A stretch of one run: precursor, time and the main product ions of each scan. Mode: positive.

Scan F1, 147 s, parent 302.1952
                  mz    RelativeIntensity
=========================================
              72.049                   11
              84.052                    5
              86.066                   29
             110.044                    6
             118.024                    8
             132.057                    5
             132.077                    5
             143.094                    5
             144.057                   14
             146.037                   46
             154.967                   12
             157.112                    7
             159.070                   19
             169.055                    8
             188.051                  100
             189.056                    8
             205.080                    9
             213.049                    6

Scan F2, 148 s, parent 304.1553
                  mz    RelativeIntensity
=========================================
              72.013                    4
              72.049                   10
              86.067                    8
             118.024                   19
             130.041                    4
             132.056                    9
             144.056                   10
             146.037                   30
             154.967                    6
             159.069                   19
             170.040                    5
             171.095                    4
             188.051                  100
             189.054                   11
             205.079                   10
             210.132                    6
             228.143                    8
             246.154                    4

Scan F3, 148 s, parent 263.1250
                  mz    RelativeIntensity
=========================================
              70.033                    7
             103.026                   12
             116.044                   31
             117.048                    2
             120.055                  100
             121.059                    6
             204.963                    3

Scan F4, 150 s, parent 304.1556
                  mz    RelativeIntensity
=========================================
              72.013                    2
              72.050                   11
              86.067                    5
             118.024                   12
             130.040                    5
             132.056                   11
             132.077                    3
             142.042                    3
             143.095                    3
             144.057                   14
             146.037                   39
             147.040                    4
             159.069                   26
             160.072                    3
             170.039                    9
             188.051                  100
             189.054                   10
             205.079                   11

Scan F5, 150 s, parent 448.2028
                  mz    RelativeIntensity
=========================================
              72.049                   13
              86.067                   27
             120.055                   13
             129.078                   12
             136.999                   43
             167.012                  100
             194.062                   86
             195.988                   16
             208.079                   24
             224.021                   62
             224.075                   93
             225.023                   11
             225.078                   14
             265.140                   33
             267.120                   13
             282.168                   70
             283.170                   14
             448.202                   51

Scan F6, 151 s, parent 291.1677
                  mz    RelativeIntensity
=========================================
              79.025                   19
              81.039                  100
              91.024                   17
              95.057                   16
              99.015                   13
              99.053                   49
             102.064                   18
             105.042                   23
             107.058                   18
             119.059                   21
             121.039                   15
             123.055                   26
             131.061                   16
             135.056                   13
             145.027                   16
             161.110                   13
             163.053                   14
             202.089                   15

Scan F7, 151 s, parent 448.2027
                  mz    RelativeIntensity
=========================================
              86.067                    7
             120.054                    3
             136.051                    3
             136.999                   23
             167.013                   50
             168.016                    6
             194.062                  100
             195.066                   13
             211.090                    6
             238.092                   12
             245.170                    3
             265.141                   17
             266.143                    3
             267.120                    3
             282.168                   30
             283.171                    5
             312.180                    6
             448.202                   33

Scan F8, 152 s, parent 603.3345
                  mz    RelativeIntensity
=========================================
              86.066                   16
             110.044                   10
             129.077                   16
             143.094                   11
             147.055                   10
             171.093                   11
             194.063                   16
             213.144                   12
             215.121                   12
             229.104                   11
             243.095                   11
             243.116                   11
             302.122                   13
             311.136                   25
             313.116                   12
             313.150                  100
             314.156                   16
             315.166                   12

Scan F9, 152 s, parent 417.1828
                  mz    RelativeIntensity
=========================================
              72.048                    4
              86.066                    9
             129.077                    5
             136.999                   81
             138.003                    8
             173.109                    7
             194.062                  100
             195.065                   11
             201.107                    4
             208.079                    7
             245.172                   12
             265.139                    6
             271.010                    9
             282.169                   12
             328.070                    8
             412.143                    5
             415.167                    6
             417.181                   14

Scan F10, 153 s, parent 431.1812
                  mz    RelativeIntensity
=========================================
              86.067                    9
             116.045                    5
             129.078                    5
             136.999                  100
             138.003                    8
             173.071                    6
             187.087                    5
             194.062                   42
             195.068                    5
             201.069                    8
             208.079                    6
             257.122                   15
             319.118                    6
             354.655                   10
             363.170                    6
             414.158                    5
             428.233                    5
             431.180                   32

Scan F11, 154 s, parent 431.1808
                  mz    RelativeIntensity
=========================================
              72.048                    5
              86.067                   13
             129.078                   10
             136.999                  100
             138.003                    8
             173.072                    6
             173.108                    7
             185.146                    6
             194.062                   43
             201.068                    5
             201.105                    9
             208.080                    6
             319.115                    6
             346.144                    7
             354.655                    9
             422.665                    7
             428.235                    6
             431.181                   25

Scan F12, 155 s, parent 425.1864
                  mz    RelativeIntensity
=========================================
              86.067                   16
             110.045                   17
             116.044                   16
             120.055                   25
             126.030                   17
             132.023                   17
             136.052                   21
             137.000                   32
             149.051                  100
             180.045                   24
             198.071                   19
             261.112                   16
             264.109                   49
             293.104                   54
             312.108                   20
             341.139                   43
             389.161                   23
             405.162                   38

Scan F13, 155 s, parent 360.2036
                  mz    RelativeIntensity
=========================================
              70.033                   12
              72.048                   34
              84.015                   17
              86.066                   45
             102.027                   35
             116.044                   38
             120.055                  100
             129.077                   22
             132.078                   49
             143.095                   80
             170.038                   14
             171.092                   19
             175.055                   17
             189.104                   19
             197.110                   34
             201.104                   29
             219.132                   17
             243.117                   26

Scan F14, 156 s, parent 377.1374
                  mz    RelativeIntensity
=========================================
             120.055                    2
             172.066                   16
             198.049                    6
             200.064                    5
             216.060                   10
             243.072                  100
             244.075                   15
             359.126                    5
             377.137                   39

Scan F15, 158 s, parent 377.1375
                  mz    RelativeIntensity
=========================================
              72.049                    9
              86.067                   10
             110.045                   13
             120.055                   36
             127.061                   19
             129.078                   12
             136.999                   15
             141.078                   31
             166.065                   15
             169.076                   24
             171.055                    7
             172.067                   20
             175.056                    7
             186.104                   39
             216.061                   10
             243.072                  100
             244.075                   14
             377.138                   30

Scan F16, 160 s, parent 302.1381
                  mz    RelativeIntensity
=========================================
              84.051                   17
              86.067                   25
             110.046                   22
             114.028                    8
             114.076                    9
             120.054                   12
             130.040                   12
             132.057                   34
             136.052                    8
             142.041                   11
             142.063                   15
             143.093                   16
             144.079                   32
             159.070                  100
             164.996                   10
             170.040                   14
             242.160                    8
             266.170                   12

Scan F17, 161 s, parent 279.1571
                  mz    RelativeIntensity
=========================================
              69.038                    8
              86.067                  100
              87.070                    3
             103.027                    2
             120.055                   53
             121.059                    4
             166.065                   10

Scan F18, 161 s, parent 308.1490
                  mz    RelativeIntensity
=========================================
             113.044                   19
             137.000                   54
             138.004                    4
             155.095                  100
             156.098                    6
             172.124                   38
             173.126                    3

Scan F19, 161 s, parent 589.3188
                  mz    RelativeIntensity
=========================================
              86.066                  100
             110.043                   69
             124.062                   62
             129.078                   89
             136.051                   59
             171.092                   43
             187.089                   47
             197.109                   55
             201.105                   67
             213.105                   69
             215.088                   50
             215.120                   79
             230.123                   56
             243.119                   42
             249.144                   42
             297.156                   65
             313.150                   78
             330.131                   50

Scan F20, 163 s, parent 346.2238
                  mz    RelativeIntensity
=========================================
              70.033                   10
              84.013                   14
              86.067                   41
             101.042                   15
             110.044                   28
             116.046                    9
             120.055                   25
             136.054                   10
             136.997                   15
             142.098                   23
             143.095                   11
             159.069                   10
             169.111                   11
             170.041                   12
             175.097                    9
             183.091                    8
             187.125                  100
             344.168                    9

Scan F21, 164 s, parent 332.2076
                  mz    RelativeIntensity
=========================================
              70.035                    3
              86.067                   46
              87.025                    3
             105.039                    3
             110.044                    4
             120.054                    9
             128.082                   11
             129.082                    3
             132.078                    9
             136.048                    3
             136.999                    3
             146.036                    4
             173.108                  100
             174.107                    3
             188.053                    5
             201.107                    4
             215.110                    3
             219.117                    9

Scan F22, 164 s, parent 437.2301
                  mz    RelativeIntensity
=========================================
              86.067                   23
             110.044                   12
             120.055                   25
             129.078                   12
             136.999                   41
             143.095                   12
             164.084                   39
             166.065                   20
             194.063                   31
             194.098                   11
             196.115                   10
             212.110                   19
             230.123                   52
             244.082                   14
             357.172                   63
             387.183                   10
             405.193                   23
             437.230                  100

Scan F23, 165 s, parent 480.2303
                  mz    RelativeIntensity
=========================================
              86.067                   94
             110.044                   39
             120.055                   69
             129.077                   41
             136.052                   77
             137.000                   75
             143.095                   39
             164.085                   47
             173.108                   42
             194.063                   34
             201.105                   36
             208.078                   39
             212.111                   34
             230.123                  100
             235.128                   82
             248.133                   33
             394.224                   49
             478.216                   71

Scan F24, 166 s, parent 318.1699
                  mz    RelativeIntensity
=========================================
              69.037                    3
              86.067                   37
              87.070                    2
             118.040                    4
             130.039                    3
             132.057                    4
             144.057                    9
             146.037                   39
             147.040                    3
             157.112                    3
             159.070                   10
             170.039                    5
             188.051                  100
             189.055                   12
             205.079                   10

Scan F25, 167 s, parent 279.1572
                  mz    RelativeIntensity
=========================================
              86.066                   47
             103.026                    6
             120.055                  100
             121.058                    8
             131.025                    3
             149.038                    3
             166.065                   11

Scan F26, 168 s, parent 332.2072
                  mz    RelativeIntensity
=========================================
              86.067                   40
              87.026                    5
             110.045                    3
             120.055                    4
             128.082                   11
             129.076                    3
             130.041                    3
             132.077                    6
             154.064                    2
             173.108                  100
             174.111                    6
             201.105                    4
             219.119                    2
             245.171                    2
             285.109                    3
             330.131                   42

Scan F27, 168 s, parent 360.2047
                  mz    RelativeIntensity
=========================================
              70.033                   18
              86.066                   79
             120.054                   24
             129.076                   13
             132.077                   24
             136.999                   19
             141.078                   31
             143.095                   16
             155.096                   18
             156.081                   26
             166.066                   15
             183.094                   21
             184.076                   10
             200.120                   10
             201.105                  100
             213.108                   10
             214.126                   12
             247.113                   11

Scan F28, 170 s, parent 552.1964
                  mz    RelativeIntensity
=========================================
              86.067                   32
             120.056                   22
             129.077                   24
             136.051                   15
             137.000                   33
             147.037                   37
             155.989                   17
             194.062                   84
             267.107                   14
             271.010                   43
             278.086                   15
             285.008                   15
             295.114                   70
             328.071                  100
             329.072                   14
             416.178                   21
             425.182                   19
             552.196                   95

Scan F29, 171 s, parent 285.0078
                  mz    RelativeIntensity
=========================================
              65.005                    3
              80.018                    2
              92.020                   89
              93.024                    4
             108.017                  100
             109.020                    6
             110.032                    7
             120.030                    2
             129.992                    9
             131.990                    4
             155.989                   90
             156.991                    5
             157.985                    3

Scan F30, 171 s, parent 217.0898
                  mz    RelativeIntensity
=========================================
              81.038                    7
              83.019                   49
              93.040                    6
              99.016                   14
             101.031                   29
             105.042                   11
             111.017                   69
             113.033                   32
             118.040                    6
             127.051                   20
             129.044                    6
             130.042                   11
             142.055                    6
             155.048                  100
             156.056                   11
             157.055                   10
             173.060                   59
             217.092                    6

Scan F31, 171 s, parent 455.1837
                  mz    RelativeIntensity
=========================================
              70.033                    5
              84.015                    5
              86.067                   13
             110.045                    8
             120.055                    8
             129.077                    8
             132.076                    5
             136.053                    9
             136.999                    4
             156.055                    4
             185.078                    5
             185.145                    5
             187.088                    4
             197.110                    4
             229.142                    4
             239.073                  100
             240.077                   18
             452.247                    4

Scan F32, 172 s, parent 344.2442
                  mz    RelativeIntensity
=========================================
              70.033                    9
              72.049                   16
              86.066                  100
              87.070                    4
             120.054                    6
             121.075                    4
             129.078                    5
             132.077                   11
             168.153                    4
             183.129                    5
             185.145                   66
             186.149                    8
             200.109                    5
             213.141                    8
             222.075                    4
             229.139                   14
             231.154                   21
             342.212                    4

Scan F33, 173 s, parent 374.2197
                  mz    RelativeIntensity
=========================================
              86.067                  100
             102.028                   15
             110.044                   14
             116.045                   13
             120.055                   39
             132.056                   13
             132.077                   42
             136.052                   28
             136.999                   16
             142.064                   18
             143.094                   18
             144.079                   13
             157.112                   14
             159.069                   11
             188.072                   11
             197.109                   40
             215.122                   75
             243.117                   55

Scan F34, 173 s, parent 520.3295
                  mz    RelativeIntensity
=========================================
              70.033                   42
              86.067                  100
              89.030                   37
             110.044                   41
             120.055                   76
             129.077                   39
             133.061                   47
             136.051                   32
             136.999                   45
             159.069                   58
             169.112                   30
             173.108                   33
             187.124                   27
             194.061                   64
             201.104                   45
             213.108                   30
             215.122                   30
             517.224                   27

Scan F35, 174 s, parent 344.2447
                  mz    RelativeIntensity
=========================================
              70.033                    4
              72.049                   26
              86.067                  100
              87.069                    5
             110.044                    3
             120.055                    4
             132.077                    8
             145.077                    3
             166.010                    4
             183.094                    4
             183.131                    3
             185.146                   64
             186.149                    4
             199.161                    7
             213.141                    7
             222.078                    2
             231.153                   10
             245.170                    6

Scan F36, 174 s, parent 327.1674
                  mz    RelativeIntensity
=========================================
              70.034                    8
              84.049                    7
              86.067                   16
             110.043                   10
             112.086                    8
             120.054                    9
             155.060                    7
             165.118                    8
             169.112                   21
             205.088                    8
             215.122                    8
             238.135                    7
             252.088                   24
             283.153                    7
             297.110                   17
             325.151                   45
             325.197                   12
             327.166                  100

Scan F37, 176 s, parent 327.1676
                  mz    RelativeIntensity
=========================================
              70.032                    7
              86.067                    8
              95.057                   11
             107.059                    6
             120.056                   12
             121.077                    7
             123.055                    5
             127.009                    6
             131.062                    6
             136.051                    6
             167.096                    5
             170.064                    8
             187.096                    7
             202.090                    6
             209.093                    8
             325.150                   24
             325.203                   19
             327.167                  100

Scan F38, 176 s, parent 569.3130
                  mz    RelativeIntensity
=========================================
              86.066                    4
             120.056                    3
             129.078                    4
             136.050                    3
             194.062                    3
             245.097                    2
             281.127                    3
             287.007                    2
             293.126                    2
             295.140                   19
             296.142                    4
             297.152                    6
             309.119                    3
             311.132                    4
             313.152                    3
             327.163                    4
             344.067                    4
             569.313                  100

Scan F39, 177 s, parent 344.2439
                  mz    RelativeIntensity
=========================================
              72.049                   27
              86.067                   91
              87.071                    5
             110.045                    6
             120.056                    5
             129.078                    5
             132.077                    9
             139.060                   10
             185.145                  100
             186.149                    7
             213.141                   10
             231.155                   18
             240.090                    8
             240.180                    9
             282.194                    6
             286.188                    9
             300.205                    6
             342.147                    6

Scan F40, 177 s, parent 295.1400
                  mz    RelativeIntensity
=========================================
              91.026                   15
              93.040                   23
              95.056                   16
             105.043                   17
             107.058                   26
             109.074                   16
             121.075                   16
             123.091                   18
             133.040                   16
             133.076                   19
             147.060                   18
             159.095                   21
             185.077                   22
             202.089                   15
             236.148                   34
             278.161                   23
             278.197                   25
             295.140                  100

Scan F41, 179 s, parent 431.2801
                  mz    RelativeIntensity
=========================================
              70.033                   13
              72.049                   11
              86.067                   31
             116.045                   15
             120.056                   20
             129.078                   12
             132.077                   11
             136.052                   11
             137.000                   21
             159.090                   18
             173.108                  100
             183.092                   12
             187.089                   11
             201.105                   43
             231.153                   11
             284.138                   26
             302.150                   29
             429.208                   12

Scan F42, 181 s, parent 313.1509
                  mz    RelativeIntensity
=========================================
             105.042                    6
             107.058                    7
             110.044                    8
             120.056                   10
             136.999                    8
             143.062                    6
             179.024                   12
             196.113                    6
             210.133                    6
             252.181                   45
             254.161                  100
             255.163                   24
             270.194                   40
             293.173                    7
             296.174                   14
             311.145                   11
             311.179                   17
             313.151                   22

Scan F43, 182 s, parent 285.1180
                  mz    RelativeIntensity
=========================================
              81.039                   14
             100.047                   25
             105.042                   13
             107.058                   21
             108.018                   13
             128.043                   13
             131.061                   14
             153.080                   20
             155.061                   13
             157.080                   15
             166.104                   26
             208.151                   17
             212.019                   12
             267.201                   15
             283.099                   14
             283.135                   14
             283.187                   16
             285.117                  100

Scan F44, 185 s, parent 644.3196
                  mz    RelativeIntensity
=========================================
              72.049                   20
              86.067                   41
             120.055                   31
             129.078                   28
             136.051                   21
             194.062                   46
             201.106                   21
             213.142                   19
             215.122                   22
             271.134                   22
             282.170                   23
             327.166                   34
             339.165                   32
             341.149                   20
             420.197                   36
             641.333                   18
             642.311                   25
             644.321                  100

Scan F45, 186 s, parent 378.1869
                  mz    RelativeIntensity
=========================================
              83.055                    6
              97.073                   28
              98.076                    3
             107.059                    8
             111.053                    3
             120.055                   16
             125.071                   59
             126.074                    6
             135.057                    5
             136.999                    4
             143.083                    6
             153.069                    5
             171.081                  100
             172.084                   13
             189.093                   72
             190.097                   11
             194.063                    4
             219.132                    5

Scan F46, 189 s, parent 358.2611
                  mz    RelativeIntensity
=========================================
              84.051                   27
              86.067                  100
              95.030                   15
             121.074                   17
             131.062                   13
             131.987                   14
             133.078                   13
             137.036                   16
             159.069                   15
             161.071                   19
             173.112                   13
             185.081                   17
             197.111                   23
             199.161                   35
             200.057                   16
             203.019                   15
             246.064                   41
             342.219                   33

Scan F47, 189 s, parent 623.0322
                  mz    RelativeIntensity
=========================================
              86.067                    4
             120.055                    5
             289.931                    5
             329.948                    4
             331.943                    8
             339.167                    6
             351.951                    7
             381.178                    4
             393.962                   17
             413.970                   11
             415.967                    9
             455.983                   13
             475.991                   16
             477.987                   30
             540.004                   78
             541.009                    9
             558.015                   22
             623.031                  100

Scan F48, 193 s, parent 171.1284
                  mz    RelativeIntensity
=========================================
              72.012                  100
              73.015                    2
              81.041                    3
              83.055                   22
              89.042                   10
              91.025                    3
             128.039                    2
             171.128                   14

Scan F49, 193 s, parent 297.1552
                  mz    RelativeIntensity
=========================================
              86.066                    7
              93.041                    9
             105.043                   11
             110.045                   14
             119.062                   13
             133.076                   12
             145.078                    8
             157.079                   18
             159.095                   18
             173.112                    9
             185.075                    7
             195.017                   10
             199.129                   10
             213.025                    7
             278.200                    9
             295.138                   14
             295.174                   11
             297.155                  100

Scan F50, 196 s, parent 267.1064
                  mz    RelativeIntensity
=========================================
              91.025                   14
             105.043                   29
             107.059                   22
             117.043                   14
             119.059                   21
             120.053                   16
             121.075                   18
             127.008                   28
             131.060                   18
             145.079                   17
             146.074                   14
             159.095                   15
             171.001                   14
             171.092                   15
             173.076                   14
             241.060                   14
             259.074                   15
             267.106                  100

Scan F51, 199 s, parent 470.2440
                  mz    RelativeIntensity
=========================================
             136.999                  100
             185.078                   55
             186.085                   20
             194.063                   92
             195.066                    9
             208.079                   11
             336.186                   43
             336.687                   20
             371.724                   19
             372.226                    9
             380.238                   12
             380.739                   10
             430.217                    9
             448.248                   82
             448.749                   57
             449.250                   18
             468.302                   20
             470.242                    9

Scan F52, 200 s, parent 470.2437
                  mz    RelativeIntensity
=========================================
             136.999                  100
             138.003                    8
             156.055                    8
             185.079                   32
             186.085                   15
             194.062                   80
             195.066                   10
             208.079                    8
             336.186                   27
             336.687                   12
             371.724                   16
             372.226                    9
             380.236                   10
             424.254                   10
             448.248                   76
             448.750                   42
             449.250                   15
             468.301                   23

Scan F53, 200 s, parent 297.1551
                  mz    RelativeIntensity
=========================================
              81.041                    4
              93.041                    4
             105.041                    4
             110.045                    4
             136.053                    4
             136.999                    3
             150.068                    6
             151.059                    3
             157.078                    5
             159.095                    3
             161.111                    3
             183.129                    5
             213.024                    5
             278.162                   20
             279.145                    6
             295.137                    8
             295.191                    3
             297.155                  100

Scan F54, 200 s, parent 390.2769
                  mz    RelativeIntensity
=========================================
              88.046                    3
             104.043                    4
             107.059                    2
             137.001                    3
             149.072                    2
             182.133                    3
             192.119                    3
             210.131                   41
             211.134                    7
             228.143                   62
             229.146                    9
             246.155                  100
             247.158                   12
             248.159                    2
             293.196                    2
             354.253                    2
             372.264                    8
             390.277                    6

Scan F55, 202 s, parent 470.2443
                  mz    RelativeIntensity
=========================================
             136.999                   81
             138.003                    7
             156.055                    7
             185.079                   29
             186.085                   11
             194.063                  100
             195.066                   12
             336.185                   21
             336.687                   10
             371.725                   10
             380.237                   16
             380.739                    7
             448.247                   75
             448.750                   43
             449.250                   13
             467.287                    7
             468.301                   33
             470.240                    8

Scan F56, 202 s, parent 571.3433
                  mz    RelativeIntensity
=========================================
              86.066                    8
             104.079                    4
             120.056                    6
             133.061                    5
             136.999                   11
             184.054                   32
             194.063                   14
             253.124                    5
             293.200                    5
             295.139                   22
             297.155                  100
             298.159                   14
             299.169                    8
             311.176                    4
             341.186                   10
             568.334                    5
             569.306                    7
             569.352                   10

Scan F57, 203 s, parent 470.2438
                  mz    RelativeIntensity
=========================================
             110.045                    6
             136.999                   39
             156.055                   13
             185.079                   19
             186.084                    6
             194.062                   30
             195.066                    4
             336.186                   21
             336.687                   11
             380.239                    4
             422.294                   12
             430.216                    5
             448.247                   29
             448.749                   19
             449.251                    5
             467.283                    5
             468.302                  100
             470.245                    4

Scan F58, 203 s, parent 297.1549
                  mz    RelativeIntensity
=========================================
              93.041                   12
              95.058                   15
              97.035                   11
             105.043                   18
             107.058                   11
             110.044                   16
             119.059                   15
             139.099                   30
             143.062                   11
             149.073                   13
             157.078                   12
             169.080                   11
             183.130                   80
             251.197                   11
             253.177                   15
             295.140                   54
             295.192                   22
             297.156                  100

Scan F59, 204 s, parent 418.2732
                  mz    RelativeIntensity
=========================================
             136.999                   19
             147.095                    3
             157.079                    4
             192.118                    3
             194.062                   20
             196.114                    8
             210.132                   49
             211.135                    7
             214.127                   10
             228.143                  100
             229.146                   13
             238.125                    4
             274.151                   42
             275.156                    6
             293.199                    8
             354.253                    4
             400.263                   10
             401.264                    4

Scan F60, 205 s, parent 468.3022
                  mz    RelativeIntensity
=========================================
              95.031                    3
             110.044                   38
             111.048                    3
             112.060                    3
             136.999                   13
             147.094                    2
             156.055                   35
             157.057                    3
             185.078                    4
             186.085                    2
             194.062                    5
             336.186                    3
             422.295                   27
             423.297                    8
             424.308                    4
             448.248                    3
             466.284                    2
             468.302                  100

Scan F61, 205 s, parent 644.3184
                  mz    RelativeIntensity
=========================================
             136.999                    8
             194.063                   41
             195.065                    5
             291.207                    4
             297.155                    6
             303.111                    5
             321.122                    4
             363.133                    5
             367.200                    7
             369.216                   20
             370.219                    4
             381.145                    5
             420.196                   14
             421.203                    4
             434.212                    4
             508.300                   10
             509.302                    4
             644.318                  100

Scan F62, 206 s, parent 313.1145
                  mz    RelativeIntensity
=========================================
              93.040                    5
             105.043                    4
             119.058                    4
             123.056                    4
             127.010                    7
             137.000                    9
             138.103                    5
             139.107                    4
             185.078                    5
             209.060                   66
             210.065                    4
             213.056                   40
             292.215                   10
             293.218                   21
             294.225                    4
             310.227                    4
             311.228                   16
             313.115                  100

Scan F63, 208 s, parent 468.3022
                  mz    RelativeIntensity
=========================================
              95.031                    3
             110.044                   34
             137.000                   30
             156.055                   28
             185.079                   16
             186.084                    4
             194.062                   22
             295.216                    3
             336.185                    6
             420.280                   15
             421.282                    4
             422.295                   36
             423.297                   12
             424.308                    5
             448.248                    9
             448.749                    4
             466.287                   29
             468.302                  100

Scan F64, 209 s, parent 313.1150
                  mz    RelativeIntensity
=========================================
              80.018                    4
             119.059                    4
             126.000                    3
             127.009                    4
             137.000                   20
             145.077                    3
             185.078                    5
             192.119                    4
             193.123                    6
             194.134                    3
             195.139                    3
             265.221                   11
             275.204                    5
             292.215                   27
             293.218                  100
             294.221                   14
             310.225                   12
             311.229                   50

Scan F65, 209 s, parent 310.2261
                  mz    RelativeIntensity
=========================================
              80.019                    5
              82.035                    2
             164.122                    2
             174.107                    2
             192.119                   10
             194.135                    5
             210.131                    3
             264.183                    3
             264.218                   12
             265.221                    2
             274.203                    5
             282.230                    2
             292.215                  100
             293.218                   16
             310.226                   55

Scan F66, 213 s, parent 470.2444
                  mz    RelativeIntensity
=========================================
             110.044                    6
             136.999                   43
             156.054                   12
             185.078                   18
             194.062                   43
             293.200                    9
             295.216                    7
             336.184                    9
             336.686                    6
             422.296                   14
             448.247                   29
             448.749                   22
             449.254                    9
             450.290                   20
             451.293                    6
             467.271                   12
             467.298                    9
             468.302                  100

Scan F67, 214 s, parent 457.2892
                  mz    RelativeIntensity
=========================================
             121.075                   41
             123.091                   55
             130.026                   77
             133.077                   41
             136.999                   60
             148.037                   52
             157.080                   41
             173.075                   58
             189.072                   37
             197.113                   43
             213.110                   43
             225.111                   57
             227.125                   54
             281.139                   39
             331.216                   62
             439.280                   39
             455.252                   91
             455.305                  100

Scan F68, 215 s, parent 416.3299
                  mz    RelativeIntensity
=========================================
              86.030                    2
              97.073                    2
             102.063                   11
             104.043                    2
             104.079                    2
             107.057                    2
             125.071                    2
             136.999                    7
             139.063                    2
             194.063                    6
             246.206                    9
             264.092                    2
             266.110                    2
             284.117                    2
             292.088                    2
             395.282                    2
             413.294                    2
             416.331                  100

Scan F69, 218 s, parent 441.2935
                  mz    RelativeIntensity
=========================================
             119.060                   40
             136.999                   64
             145.079                   44
             157.079                   50
             159.094                   47
             161.075                   40
             161.110                   41
             173.075                  100
             183.097                   49
             187.092                   69
             191.087                   65
             197.114                   56
             225.110                   39
             239.129                   46
             423.280                   63
             424.268                   50
             439.275                   71
             441.292                   99

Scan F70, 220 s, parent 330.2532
                  mz    RelativeIntensity
=========================================
              81.039                    4
              93.041                    4
             107.058                    3
             121.075                    5
             131.061                    3
             138.104                    9
             148.089                    5
             149.073                    3
             166.102                   43
             167.086                    4
             167.104                    5
             182.134                   13
             184.113                  100
             185.117                    8
             200.146                    7
             202.125                   17
             312.241                    4
             314.164                    3

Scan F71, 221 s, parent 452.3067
                  mz    RelativeIntensity
=========================================
              83.030                    1
              83.055                    2
              95.032                    2
             110.044                   35
             111.029                    1
             111.050                    3
             112.060                    3
             149.110                    1
             156.055                   33
             157.059                    4
             388.288                    1
             391.289                    1
             406.300                   32
             407.302                   10
             408.314                    5
             409.319                    1
             434.297                    1
             452.307                  100

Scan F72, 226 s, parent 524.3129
                  mz    RelativeIntensity
=========================================
             127.007                   16
             145.020                    8
             165.106                    5
             209.093                    5
             237.090                    3
             255.102                    3
             277.203                   15
             295.215                   32
             296.219                    6
             421.246                  100
             422.249                   27
             423.246                    7
             437.241                    5
             478.306                    4
             480.321                   87
             481.324                   29
             482.321                    7
             524.312                    4

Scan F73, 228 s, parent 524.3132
                  mz    RelativeIntensity
=========================================
             127.007                   14
             145.020                   13
             165.106                    7
             185.078                   11
             209.094                   10
             265.128                    9
             281.159                   19
             295.215                    9
             421.246                   99
             421.303                   19
             422.248                   31
             422.304                    9
             478.304                   10
             480.322                  100
             480.374                   27
             481.326                   30
             482.324                    9
             522.341                    9

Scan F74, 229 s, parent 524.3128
                  mz    RelativeIntensity
=========================================
             125.999                    5
             127.007                   12
             145.020                   14
             185.078                  100
             186.084                   15
             187.076                    4
             195.119                    3
             277.203                    5
             295.216                    5
             309.154                    2
             369.187                    2
             387.196                    2
             421.246                   26
             422.249                    8
             480.321                   62
             481.324                   20
             482.324                    5
             524.315                    2

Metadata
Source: Ramaria sandaracina var. sandaracina
Acquired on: impact HD
Sample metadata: extract: methanol; setting: wild collected, mushroom festival, rural; material: mushroom fruiting body tissue
Title: Mount Pisgah Mushrooms 2019 Samples
Accession: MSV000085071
